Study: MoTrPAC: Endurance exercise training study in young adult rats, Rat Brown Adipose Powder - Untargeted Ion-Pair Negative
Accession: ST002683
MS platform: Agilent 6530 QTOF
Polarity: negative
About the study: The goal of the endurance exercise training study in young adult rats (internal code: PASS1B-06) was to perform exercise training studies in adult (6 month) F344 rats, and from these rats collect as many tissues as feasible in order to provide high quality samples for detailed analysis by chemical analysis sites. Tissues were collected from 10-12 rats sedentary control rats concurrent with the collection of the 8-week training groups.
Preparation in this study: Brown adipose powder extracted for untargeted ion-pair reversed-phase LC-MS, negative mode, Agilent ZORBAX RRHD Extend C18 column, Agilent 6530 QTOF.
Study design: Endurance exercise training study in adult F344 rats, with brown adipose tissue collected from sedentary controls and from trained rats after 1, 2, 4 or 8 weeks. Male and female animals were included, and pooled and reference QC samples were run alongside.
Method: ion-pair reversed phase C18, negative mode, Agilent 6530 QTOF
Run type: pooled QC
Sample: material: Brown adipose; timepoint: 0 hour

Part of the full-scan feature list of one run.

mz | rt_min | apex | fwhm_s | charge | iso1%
242.080 | 1.43 | 1.4e4 | 6 | - | -
121.089 | 1.43 | 1.3e4 | 6 | - | -
279.075 | 1.44 | 1.3e4 | 9 | 1 | 28
198.075 | 1.44 | 1.2e4 | 10 | 1 | 15
255.133 | 1.44 | 9.0e3 | 6 | - | -
356.064 | 1.46 | 8.5e3 | 10 | 1 | 18
274.061 | 1.48 | 1.1e4 | 10 | - | -
303.013 | 1.61 | 1.1e4 | 11 | - | -
319.983 | 1.68 | 9.3e3 | 19 | 1 | 14
401.985 | 1.69 | 8.4e3 | 14 | - | -
111.020 | 1.71 | 9.7e3 | 10 | - | -
306.033 | 1.81 | 1.5e4 | 10 | 1 | 15
388.036 | 1.81 | 1.4e4 | 8 | 1 | 21
148.044 | 1.81 | 1.3e4 | 9 | - | -
230.047 | 1.83 | 1.4e4 | 9 | - | -
470.039 | 1.83 | 9.3e3 | 10 | 1 | 20
226.083 | 1.84 | 1.3e4 | 12 | 1 | 13
299.006 | 2.01 | 2.6e4 | 26 | 1 | 12
141.017 | 2.01 | 2.5e4 | 33 | 1 | 6
556.971 | 2.01 | 1.5e4 | 20 | 1 | 22
217.003 | 2.03 | 4.9e4 | 30 | - | -
234.976 | 2.03 | 2.7e4 | 42 | - | -
374.993 | 2.03 | 1.5e4 | 23 | - | -
474.968 | 2.03 | 1.3e4 | 24 | - | -
392.965 | 2.03 | 1.0e4 | 29 | - | -
545.015 | 2.03 | 8.8e3 | 20 | - | -
216.854 | 2.06 | 1.3e4 | 74 | - | -
456.996 | 2.06 | 1.2e4 | 21 | - | -
638.974 | 2.06 | 9.5e3 | 20 | 1 | 27
398.982 | 2.08 | 1.7e4 | 27 | 1 | 15
480.985 | 2.08 | 1.6e4 | 23 | - | -
538.999 | 2.08 | 1.2e4 | 19 | - | -
236.972 | 2.08 | 1.1e4 | 42 | - | -
316.979 | 2.08 | 1.1e4 | 31 | - | -
381.009 | 2.09 | 2.7e4 | 23 | - | -
463.012 | 2.09 | 2.2e4 | 19 | - | -
621.002 | 2.09 | 8.7e3 | 17 | - | -
338.056 | 2.16 | 9.6e3 | 12 | - | -
180.066 | 2.21 | 3.3e4 | 8 | 1 | 13
333.143 | 2.21 | 1.1e4 | 7 | 1 | 26
151.026 | 2.28 | 2.0e4 | 13 | - | -
452.083 | 2.34 | 1.1e4 | 24 | 1 | 25
376.099 | 2.38 | 1.1e4 | 22 | - | -
388.052 | 2.38 | 9.5e3 | 20 | 1 | 19
288.077 | 2.39 | 2.2e4 | 13 | 1 | 14
212.091 | 2.39 | 2.0e4 | 11 | 1 | 11
289.184 | 2.39 | 2.0e4 | 7 | - | -
130.944 | 2.39 | 1.9e4 | 16 | - | -
294.096 | 2.39 | 1.6e4 | 11 | - | -
436.243 | 2.39 | 1.5e4 | 7 | - | -
447.173 | 2.39 | 1.4e4 | 9 | - | -
442.262 | 2.39 | 1.0e4 | 6 | - | -
430.224 | 2.39 | 9.5e3 | 7 | - | -
470.056 | 2.39 | 9.4e3 | 22 | - | -
132.924 | 2.39 | 9.2e3 | 16 | - | -
512.226 | 2.39 | 8.6e3 | 7 | 1 | 31
459.125 | 2.39 | 8.5e3 | 8 | 1 | 26
529.176 | 2.39 | 8.4e3 | 9 | - | -
396.139 | 2.39 | 8.4e3 | 9 | - | -
377.122 | 2.39 | 8.3e3 | 7 | - | -
243.062 | 2.41 | 5.7e4 | 14 | 1 | 12
374.157 | 2.41 | 2.9e4 | 7 | 1 | 17
283.164 | 2.41 | 2.6e4 | 7 | 1 | 13
130.088 | 2.41 | 2.4e4 | 8 | 1 | 10
365.169 | 2.41 | 1.7e4 | 8 | 1 | 13
370.079 | 2.41 | 1.5e4 | 23 | - | -
359.150 | 2.41 | 1.5e4 | 8 | 1 | 21
441.153 | 2.41 | 1.4e4 | 8 | 1 | 22
518.246 | 2.41 | 1.2e4 | 7 | - | -
136.107 | 2.41 | 1.0e4 | 8 | - | -
380.177 | 2.41 | 1.0e4 | 7 | - | -
523.157 | 2.41 | 9.6e3 | 10 | 1 | 25
524.266 | 2.41 | 8.8e3 | 7 | - | -
600.250 | 2.41 | 8.3e3 | 7 | - | -
116.929 | 2.43 | 1.1e5 | 16 | - | -
99.926 | 2.44 | 1.3e4 | 18 | - | -
117.929 | 2.48 | 1.3e4 | 17 | - | -
325.065 | 2.49 | 1.2e4 | 10 | 1 | 18
359.003 | 2.51 | 1.4e4 | 12 | 1 | 19
474.968 | 2.54 | 1.2e4 | 19 | 1 | 19
381.009 | 2.56 | 1.8e4 | 19 | 1 | 14
463.012 | 2.58 | 1.3e4 | 18 | 1 | 19
480.985 | 2.58 | 1.2e4 | 17 | 1 | 18
398.982 | 2.58 | 1.2e4 | 23 | 1 | 17
556.971 | 2.58 | 1.2e4 | 17 | 1 | 24
538.998 | 2.58 | 8.5e3 | 13 | 1 | 20
374.993 | 2.59 | 1.2e4 | 21 | - | -
456.995 | 2.59 | 9.3e3 | 16 | - | -
129.061 | 3.06 | 9.7e3 | 10 | - | -
158.939 | 3.64 | 1.6e4 | 42 | - | -
146.046 | 3.77 | 3.1e4 | 7 | 1 | 6
315.081 | 3.77 | 2.6e4 | 7 | 1 | 18
331.046 | 3.77 | 1.1e4 | 7 | - | -
245.971 | 3.77 | 9.9e3 | 7 | 1 | 18
980.017 | 3.86 | 2.7e5 | 4 | 1 | 22
1037.931 | 3.86 | 6.6e4 | 4 | 1 | 31
1051.946 | 3.86 | 1.5e4 | 4 | 1 | 37
1079.941 | 3.86 | 1.5e4 | 4 | 1 | 35
955.971 | 3.86 | 1.2e4 | 3 | - | -
267.073 | 3.92 | 1.4e4 | 11 | 1 | 18
299.006 | 3.96 | 9.9e3 | 29 | - | -
398.982 | 4.16 | 8.6e3 | 30 | - | -
167.021 | 4.47 | 2.3e4 | 10 | 1 | 10
197.032 | 4.47 | 1.3e4 | 10 | 1 | 10
183.016 | 4.49 | 2.1e4 | 11 | 1 | 8
165.005 | 4.51 | 1.5e4 | 11 | 1 | 17
164.072 | 4.74 | 1.4e4 | 8 | 1 | 18
322.061 | 4.74 | 1.2e4 | 8 | 1 | 17
365.919 | 5.02 | 8.6e3 | 73 | - | -
547.121 | 5.04 | 1.4e4 | 10 | 1 | 22
487.100 | 5.05 | 1.2e4 | 11 | 1 | 25
425.081 | 5.22 | 4.1e4 | 7 | 1 | 46
445.053 | 5.37 | 2.0e4 | 8 | 1 | 19
217.003 | 5.40 | 2.5e4 | 89 | - | -
141.017 | 5.40 | 1.1e4 | 88 | - | -
333.059 | 5.42 | 1.2e4 | 5 | - | -
249.978 | 5.42 | 1.2e4 | 93 | - | -
273.038 | 5.59 | 1.6e4 | 5 | - | -
158.939 | 5.65 | 2.5e4 | 90 | - | -
648.200 | 5.70 | 4.4e4 | 6 | 1 | 31
324.094 | 5.70 | 1.2e4 | 7 | 1 | 20
132.924 | 5.72 | 8.9e3 | 18 | - | -
439.043 | 5.74 | 1.2e4 | 6 | - | -
134.047 | 5.75 | 3.2e4 | 6 | 1 | 10
326.111 | 5.75 | 2.3e4 | 6 | 1 | 19
382.031 | 5.75 | 1.1e4 | 6 | 1 | 27
266.089 | 5.75 | 1.1e4 | 6 | - | -
291.989 | 5.80 | 1.8e4 | 92 | - | -
130.945 | 5.85 | 2.2e4 | 11 | - | -
59.015 | 5.87 | 3.6e4 | 6 | - | -
310.203 | 5.87 | 3.1e4 | 6 | 1 | 23
465.970 | 5.94 | 1.6e4 | 3 | 1 | 29
245.045 | 5.94 | 1.1e4 | 5 | - | -
191.022 | 5.95 | 3.0e4 | 5 | 1 | 10
447.960 | 5.95 | 1.4e4 | 5 | 1 | 22
298.026 | 5.95 | 1.4e4 | 6 | - | -
147.031 | 5.95 | 1.1e4 | 6 | - | -
209.032 | 5.95 | 8.4e3 | 10 | - | -
194.948 | 5.97 | 3.3e4 | 5 | - | -
176.938 | 5.97 | 1.5e4 | 4 | - | -
346.298 | 5.97 | 1.3e4 | 5 | 1 | 23
314.907 | 5.97 | 1.1e4 | 5 | - | -
526.825 | 5.97 | 8.9e3 | 5 | - | -
412.883 | 5.97 | 8.6e3 | 5 | - | -
96.971 | 5.99 | 4.8e4 | 5 | - | -
78.960 | 5.99 | 1.6e4 | 5 | - | -
134.895 | 6.05 | 1.1e5 | 17 | - | -
136.892 | 6.05 | 3.9e4 | 16 | - | -
135.895 | 6.05 | 1.5e4 | 17 | - | -
399.949 | 6.07 | 1.1e4 | 16 | 1 | 28
70.947 | 6.12 | 1.7e4 | 18 | - | -
72.943 | 6.22 | 1.2e4 | 18 | - | -
955.972 | 6.27 | 1.7e4 | 22 | 1 | 24
217.003 | 6.32 | 1.2e4 | 4 | - | -
247.013 | 6.33 | 8.3e3 | 3 | - | -
1010.027 | 6.38 | 1.3e4 | 8 | 1 | 22
89.025 | 6.43 | 4.1e4 | 11 | 1 | 4
128.035 | 6.43 | 1.4e4 | 6 | - | -
201.038 | 6.45 | 4.9e4 | 7 | 1 | 7
307.035 | 6.45 | 3.0e4 | 10 | 1 | 13
419.048 | 6.45 | 2.4e4 | 7 | 1 | 18
313.052 | 6.45 | 2.0e4 | 6 | 1 | 19
425.066 | 6.45 | 8.4e3 | 5 | - | -
277.024 | 6.47 | 1.7e4 | 6 | 1 | 10
389.038 | 6.47 | 1.6e4 | 6 | 1 | 13
134.895 | 6.47 | 1.2e4 | 24 | - | -
247.014 | 6.48 | 2.0e4 | 8 | 1 | 9
359.027 | 6.48 | 1.4e4 | 6 | 1 | 14
171.027 | 6.48 | 1.2e4 | 11 | - | -
329.016 | 6.50 | 1.3e4 | 9 | 1 | 14
398.981 | 6.55 | 9.5e3 | 20 | - | -
340.995 | 6.57 | 1.2e4 | 19 | - | -
234.976 | 6.58 | 1.9e4 | 23 | 1 | 10
422.998 | 6.60 | 1.4e4 | 19 | - | -
316.979 | 6.60 | 8.5e3 | 21 | 1 | 15
265.042 | 6.62 | 1.7e4 | 7 | - | -
96.970 | 6.63 | 8.6e3 | 11 | - | -
92.928 | 6.65 | 1.1e4 | 8 | - | -
146.983 | 6.65 | 8.3e3 | 8 | - | -
203.083 | 6.67 | 6.9e4 | 7 | 1 | 14
285.085 | 6.67 | 2.3e4 | 7 | 1 | 18
361.071 | 6.67 | 2.1e4 | 6 | 1 | 15
443.075 | 6.67 | 1.8e4 | 7 | 1 | 22
429.154 | 6.67 | 1.3e4 | 5 | 1 | 22
116.929 | 6.68 | 3.2e4 | 26 | - | -
329.112 | 6.70 | 1.0e4 | 6 | - | -
171.007 | 6.77 | 2.1e4 | 7 | - | -
350.978 | 6.77 | 1.1e4 | 6 | - | -
253.010 | 6.77 | 8.7e3 | 6 | - | -
300.984 | 6.80 | 9.6e3 | 14 | - | -
185.043 | 6.82 | 3.0e4 | 8 | 1 | 7
297.036 | 6.82 | 2.6e4 | 6 | 1 | 10
343.032 | 6.82 | 2.0e4 | 14 | 1 | 12
423.066 | 6.82 | 1.5e4 | 5 | - | -
218.981 | 6.82 | 1.4e4 | 14 | 1 | 14
417.052 | 6.82 | 1.1e4 | 5 | - | -
160.999 | 6.82 | 9.6e3 | 7 | - | -
229.069 | 6.83 | 1.1e5 | 6 | 1 | 10
349.081 | 6.83 | 6.5e4 | 5 | 1 | 13
103.040 | 6.83 | 5.8e4 | 6 | 1 | 6
355.099 | 6.83 | 5.6e4 | 4 | 1 | 14
431.085 | 6.83 | 5.2e4 | 5 | 1 | 17
475.111 | 6.83 | 4.9e4 | 4 | 1 | 18
305.055 | 6.83 | 3.5e4 | 6 | - | -
387.058 | 6.83 | 3.0e4 | 6 | 1 | 15
261.029 | 6.83 | 2.7e4 | 9 | 1 | 9
493.084 | 6.83 | 2.5e4 | 5 | 1 | 19
367.054 | 6.83 | 2.5e4 | 4 | 1 | 14
263.007 | 6.83 | 2.5e4 | 6 | - | -
389.037 | 6.83 | 2.3e4 | 6 | 1 | 17
481.128 | 6.83 | 2.3e4 | 4 | - | -
557.114 | 6.83 | 2.1e4 | 5 | 1 | 28
437.102 | 6.83 | 2.0e4 | 5 | 1 | 21
311.072 | 6.83 | 2.0e4 | 6 | 1 | 12
601.140 | 6.83 | 1.8e4 | 5 | - | -
513.087 | 6.83 | 1.6e4 | 6 | 1 | 20
619.112 | 6.83 | 1.5e4 | 4 | 1 | 19
515.066 | 6.83 | 1.5e4 | 5 | 1 | 18
469.059 | 6.83 | 1.3e4 | 8 | 1 | 19
425.034 | 6.83 | 1.2e4 | 11 | - | -
345.010 | 6.83 | 1.2e4 | 7 | - | -
265.004 | 6.83 | 1.1e4 | 6 | - | -
349.047 | 6.83 | 1.0e4 | 10 | - | -
575.086 | 6.83 | 9.2e3 | 5 | - | -
471.039 | 6.83 | 9.2e3 | 6 | - | -
449.057 | 6.83 | 8.9e3 | 6 | - | -
393.075 | 6.85 | 1.3e4 | 7 | 1 | 16
80.917 | 6.90 | 1.2e5 | 5 | - | -
78.919 | 6.90 | 1.0e5 | 5 | - | -
306.077 | 6.90 | 7.1e4 | 6 | 1 | 14
328.059 | 6.90 | 2.5e4 | 7 | 1 | 18
300.048 | 6.90 | 2.4e4 | 15 | 1 | 10
132.924 | 6.90 | 2.0e4 | 9 | - | -
189.040 | 6.90 | 1.3e4 | 6 | - | -
180.841 | 6.90 | 1.1e4 | 5 | - | -
346.058 | 6.90 | 1.1e4 | 5 | 1 | 18
178.844 | 6.90 | 1.0e4 | 5 | - | -
115.921 | 6.92 | 1.3e4 | 8 | - | -
166.018 | 6.93 | 8.9e3 | 7 | - | -
217.004 | 7.07 | 6.1e4 | 58 | - | -
236.972 | 7.07 | 1.0e4 | 54 | - | -
299.007 | 7.08 | 2.9e4 | 38 | 1 | 17
234.977 | 7.08 | 2.7e4 | 55 | - | -
340.995 | 7.08 | 2.0e4 | 26 | 1 | 11
398.982 | 7.08 | 1.4e4 | 55 | - | -
374.993 | 7.08 | 9.7e3 | 38 | - | -
422.998 | 7.10 | 2.8e4 | 35 | - | -
498.984 | 7.10 | 1.3e4 | 36 | 1 | 20
505.001 | 7.12 | 1.8e4 | 26 | - | -
316.980 | 7.12 | 1.0e4 | 56 | 1 | 17
993.656 | 7.22 | 2.6e4 | 6 | 2 | 67
760.074 | 7.22 | 2.3e4 | 7 | 1 | 31
644.039 | 7.22 | 2.2e4 | 7 | 1 | 19
1004.648 | 7.22 | 1.9e4 | 6 | 2 | 74
720.055 | 7.22 | 1.6e4 | 7 | 1 | 27
762.029 | 7.22 | 1.5e4 | 7 | 1 | 36
725.098 | 7.22 | 1.3e4 | 7 | 1 | 32
747.080 | 7.22 | 1.1e4 | 8 | 1 | 26
1015.638 | 7.22 | 9.3e3 | 6 | 2 | 68
662.103 | 7.23 | 4.2e5 | 7 | 1 | 26
540.055 | 7.23 | 2.3e5 | 7 | 1 | 20
744.105 | 7.23 | 4.4e4 | 7 | 1 | 30
684.084 | 7.23 | 3.7e4 | 7 | 1 | 26
562.036 | 7.23 | 2.0e4 | 7 | 1 | 19
662.604 | 7.23 | 1.9e4 | 6 | - | -
612.069 | 7.23 | 1.2e4 | 6 | 2 | 45
146.967 | 7.32 | 3.4e4 | 15 | - | -
143.992 | 7.32 | 1.2e4 | 16 | - | -
219.979 | 7.33 | 1.1e4 | 14 | - | -
189.010 | 7.52 | 8.8e3 | 6 | - | -
87.010 | 7.53 | 1.6e4 | 9 | - | -
103.005 | 7.53 | 1.0e4 | 6 | - | -
187.983 | 7.53 | 8.3e3 | 7 | - | -
350.110 | 7.55 | 1.8e4 | 7 | 1 | 19
169.013 | 7.57 | 1.1e4 | 12 | - | -
171.988 | 7.57 | 8.9e3 | 14 | - | -
130.945 | 7.65 | 3.0e4 | 27 | - | -
498.984 | 7.66 | 1.1e4 | 15 | 1 | 24
59.015 | 7.68 | 1.8e4 | 55 | - | -
305.024 | 7.68 | 1.4e4 | 16 | - | -
141.018 | 7.70 | 4.2e4 | 28 | - | -
381.010 | 7.70 | 2.8e4 | 17 | - | -
340.995 | 7.70 | 1.8e4 | 15 | 1 | 12
480.986 | 7.70 | 1.3e4 | 28 | - | -
296.185 | 7.70 | 8.8e3 | 14 | - | -
422.998 | 7.71 | 2.6e4 | 15 | 1 | 14
214.182 | 7.71 | 2.3e4 | 21 | 1 | 14
505.001 | 7.71 | 2.1e4 | 15 | 1 | 14
387.027 | 7.71 | 1.6e4 | 15 | 1 | 15
463.012 | 7.73 | 1.7e4 | 16 | - | -
587.003 | 7.73 | 1.0e4 | 14 | 1 | 21
146.967 | 7.78 | 3.2e4 | 25 | - | -
143.992 | 7.80 | 1.2e4 | 20 | - | -
219.978 | 7.81 | 1.0e4 | 39 | - | -
647.064 | 7.91 | 9.5e3 | 5 | 1 | 26
323.028 | 7.93 | 6.3e4 | 6 | 1 | 13
408.006 | 7.93 | 1.4e4 | 7 | 1 | 12
347.040 | 8.05 | 3.3e4 | 7 | 1 | 14
362.051 | 8.06 | 1.6e4 | 7 | 1 | 17
431.034 | 8.55 | 4.6e4 | 8 | 1 | 14
715.101 | 8.55 | 3.4e4 | 6 | 1 | 32
409.051 | 8.55 | 1.8e4 | 7 | 1 | 19
361.074 | 8.55 | 1.7e4 | 8 | - | -
708.138 | 8.55 | 1.5e4 | 5 | 1 | 14
318.029 | 8.55 | 1.0e4 | 6 | 1 | 25
346.056 | 8.56 | 3.8e5 | 7 | 1 | 14
693.119 | 8.56 | 1.4e5 | 6 | 1 | 27
428.059 | 8.56 | 2.6e4 | 8 | 1 | 17
1040.182 | 8.56 | 2.4e4 | 6 | 1 | 42
445.981 | 8.56 | 2.4e4 | 6 | 1 | 25
1062.164 | 8.56 | 1.4e4 | 6 | 1 | 48
218.103 | 8.56 | 1.2e4 | 6 | 1 | 7
800.079 | 8.56 | 9.8e3 | 7 | 1 | 30
516.011 | 8.56 | 9.8e3 | 9 | 1 | 17
281.099 | 8.56 | 9.4e3 | 6 | 1 | 10
982.992 | 8.63 | 2.8e5 | 3 | 1 | 20
980.017 | 8.63 | 1.4e5 | 3 | 1 | 20
1051.947 | 8.63 | 1.1e4 | 3 | 1 | 37
633.127 | 9.06 | 1.3e5 | 8 | 1 | 27
655.108 | 9.06 | 2.4e4 | 9 | 1 | 29
649.092 | 9.06 | 1.3e4 | 8 | 1 | 26
611.145 | 9.08 | 1.0e6 | 6 | 1 | 26
711.070 | 9.08 | 9.4e3 | 6 | 1 | 40
773.197 | 9.11 | 9.0e3 | 6 | 1 | 33
554.123 | 9.13 | 2.0e4 | 6 | 1 | 26
629.135 | 9.25 | 4.3e4 | 6 | 1 | 27
613.141 | 9.31 | 1.5e4 | 6 | 1 | 25
587.029 | 9.38 | 3.7e4 | 7 | 1 | 20
672.007 | 9.38 | 1.1e4 | 7 | 1 | 21
1153.083 | 9.38 | 8.8e3 | 5 | 1 | 43
565.048 | 9.39 | 2.4e5 | 6 | 1 | 18
1131.102 | 9.39 | 9.1e3 | 6 | 1 | 39
606.075 | 9.41 | 6.7e5 | 6 | 1 | 20
1172.128 | 9.41 | 2.8e4 | 5 | 1 | 38
1194.110 | 9.41 | 2.4e4 | 6 | 1 | 40
628.056 | 9.43 | 8.6e4 | 6 | 1 | 20
713.034 | 9.43 | 2.1e4 | 8 | 1 | 21
691.051 | 9.43 | 1.1e4 | 8 | 1 | 27
798.012 | 9.44 | 9.8e3 | 8 | 1 | 23
643.042 | 9.66 | 8.9e3 | 6 | 1 | 22
558.064 | 9.68 | 5.1e4 | 6 | 1 | 21
402.996 | 9.73 | 9.0e3 | 6 | 1 | 13
742.068 | 9.79 | 1.5e4 | 6 | 1 | 26
96.961 | 9.84 | 8.8e3 | 6 | - | -
664.117 | 9.88 | 2.5e4 | 6 | 1 | 30
426.022 | 9.94 | 8.9e4 | 6 | 1 | 13
510.999 | 9.94 | 2.1e4 | 6 | 1 | 14
853.051 | 9.94 | 9.5e3 | 5 | 1 | 28
345.134 | 10.56 | 9.8e4 | 6 | 1 | 24
691.276 | 10.56 | 5.9e4 | 5 | 1 | 38
445.059 | 10.56 | 4.0e4 | 5 | 1 | 30
146.966 | 10.56 | 2.6e4 | 27 | - | -
515.089 | 10.56 | 1.6e4 | 6 | 1 | 28
713.257 | 10.56 | 1.3e4 | 5 | 1 | 40
600.067 | 10.56 | 1.2e4 | 6 | 1 | 25
408.130 | 10.58 | 2.4e5 | 6 | 1 | 21
61.989 | 10.58 | 3.5e4 | 8 | - | -
430.112 | 10.58 | 3.1e4 | 6 | 1 | 24
427.137 | 10.58 | 1.4e4 | 6 | 1 | 28
486.876 | 10.61 | 1.4e4 | 16 | - | -
571.854 | 10.63 | 1.4e4 | 16 | 1 | 5
316.921 | 10.63 | 9.0e3 | 17 | - | -
410.144 | 10.64 | 1.5e4 | 6 | 1 | 27
579.027 | 10.66 | 1.1e4 | 7 | 1 | 19
225.926 | 10.66 | 9.8e3 | 33 | - | -
784.150 | 10.74 | 1.2e4 | 7 | 1 | 34
505.988 | 10.86 | 1.1e4 | 11 | 1 | 14
194.989 | 11.19 | 9.8e3 | 6 | - | -
132.924 | 11.21 | 1.6e4 | 26 | - | -
130.944 | 11.22 | 4.3e4 | 22 | - | -
115.921 | 11.24 | 9.1e3 | 15 | - | -
61.989 | 11.27 | 8.0e5 | 10 | - | -
326.194 | 11.27 | 3.9e5 | 11 | 1 | 14
124.984 | 11.27 | 2.5e5 | 11 | - | -
486.876 | 11.36 | 1.4e4 | 10 | - | -
59.014 | 11.36 | 1.2e4 | 8 | - | -
401.899 | 11.36 | 1.1e4 | 49 | - | -
741.809 | 11.36 | 8.7e3 | 25 | 1 | 6
316.921 | 11.37 | 1.4e4 | 26 | - | -
571.854 | 11.37 | 1.2e4 | 20 | 1 | 6
656.831 | 11.37 | 1.1e4 | 17 | 1 | 8
372.216 | 11.56 | 1.4e4 | 7 | 1 | 36
360.240 | 11.56 | 1.4e4 | 6 | 1 | 22
366.266 | 11.56 | 9.7e3 | 7 | 1 | 30
212.979 | 11.69 | 1.4e4 | 6 | 1 | 5
168.989 | 11.69 | 8.4e3 | 5 | - | -
402.297 | 11.77 | 2.5e4 | 8 | 1 | 27
399.323 | 11.77 | 2.2e4 | 8 | 1 | 25
339.302 | 11.77 | 1.0e4 | 7 | 1 | 21
219.977 | 12.01 | 1.1e4 | 12 | - | -
217.003 | 12.02 | 1.9e4 | 10 | 1 | 8
374.993 | 12.02 | 8.6e3 | 7 | 1 | 16
225.927 | 12.06 | 2.4e4 | 21 | - | -
414.261 | 12.47 | 1.2e4 | 6 | 1 | 27
356.171 | 13.19 | 3.0e4 | 5 | 1 | 22
293.176 | 13.19 | 2.5e4 | 6 | 1 | 20
514.284 | 13.47 | 3.1e4 | 5 | 1 | 31
558.328 | 13.47 | 1.9e4 | 5 | 1 | 38
599.262 | 13.47 | 8.6e3 | 6 | 1 | 30
473.218 | 13.49 | 3.2e4 | 5 | 1 | 32
